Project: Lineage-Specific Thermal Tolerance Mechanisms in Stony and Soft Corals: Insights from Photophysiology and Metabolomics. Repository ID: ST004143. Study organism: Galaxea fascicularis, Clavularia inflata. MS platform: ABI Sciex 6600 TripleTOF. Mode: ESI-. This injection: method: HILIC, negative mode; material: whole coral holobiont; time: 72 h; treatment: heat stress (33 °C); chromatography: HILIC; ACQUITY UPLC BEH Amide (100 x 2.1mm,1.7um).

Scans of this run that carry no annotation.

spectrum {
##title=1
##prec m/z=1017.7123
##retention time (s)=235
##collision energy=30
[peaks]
[1017.576, 30]
[1017.688, 100]
[1017.727, 55]
[1017.779, 50]
}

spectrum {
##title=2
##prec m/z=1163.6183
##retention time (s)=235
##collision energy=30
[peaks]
[1163.635, 100]
}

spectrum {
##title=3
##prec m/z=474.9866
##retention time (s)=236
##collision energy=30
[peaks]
[174.993, 32]
[217.002, 50]
[221.775, 11]
[221.975, 11]
[222.175, 8]
[224.189, 11]
[225.749, 22]
[226.135, 8]
[290.971, 13]
[298.993, 57]
[314.973, 36]
[317.005, 100]
[332.978, 64]
[370.884, 18]
[386.879, 11]
[396.905, 11]
[430.929, 11]
[438.942, 62]
}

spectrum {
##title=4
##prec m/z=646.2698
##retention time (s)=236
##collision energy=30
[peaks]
[61.991, 6]
[141.014, 2]
[268.967, 25]
[295.983, 10]
[305.087, 5]
[564.277, 20]
[572.259, 3]
[586.245, 69]
[600.285, 11]
[646.263, 100]
}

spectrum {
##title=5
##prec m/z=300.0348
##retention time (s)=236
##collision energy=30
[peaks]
[59.015, 39]
[78.917, 79]
[96.962, 100]
[218.012, 19]
}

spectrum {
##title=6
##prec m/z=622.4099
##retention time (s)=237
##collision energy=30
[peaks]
[113.023, 2]
[145.049, 22]
[295.981, 26]
[395.257, 4]
[560.772, 21]
[562.248, 10]
[563.328, 15]
[622.404, 100]
}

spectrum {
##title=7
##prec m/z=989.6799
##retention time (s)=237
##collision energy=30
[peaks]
[971.683, 5]
[989.684, 100]
}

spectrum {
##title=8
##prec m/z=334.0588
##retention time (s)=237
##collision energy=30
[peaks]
[59.016, 5]
[61.989, 6]
[150.036, 14]
[165.051, 9]
[165.066, 3]
[174.019, 5]
[181.050, 9]
[209.045, 30]
[216.979, 6]
[229.992, 4]
[254.949, 4]
[255.956, 18]
[260.024, 100]
[261.011, 21]
[274.043, 15]
}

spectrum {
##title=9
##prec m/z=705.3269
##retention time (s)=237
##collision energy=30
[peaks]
[119.036, 7]
[129.056, 5]
[289.175, 10]
[307.191, 98]
[397.128, 34]
[415.150, 100]
[669.849, 3]
}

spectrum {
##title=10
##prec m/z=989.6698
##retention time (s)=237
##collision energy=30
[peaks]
[989.679, 100]
}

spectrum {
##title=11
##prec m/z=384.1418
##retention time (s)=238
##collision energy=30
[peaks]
[59.012, 26]
[125.098, 25]
[140.009, 27]
[201.025, 21]
[217.004, 100]
}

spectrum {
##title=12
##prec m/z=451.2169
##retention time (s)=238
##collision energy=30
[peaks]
[74.023, 18]
[136.993, 31]
[145.017, 100]
[245.048, 8]
[258.111, 17]
[347.199, 25]
[359.219, 10]
[407.204, 76]
[414.874, 33]
[419.062, 55]
[421.212, 60]
}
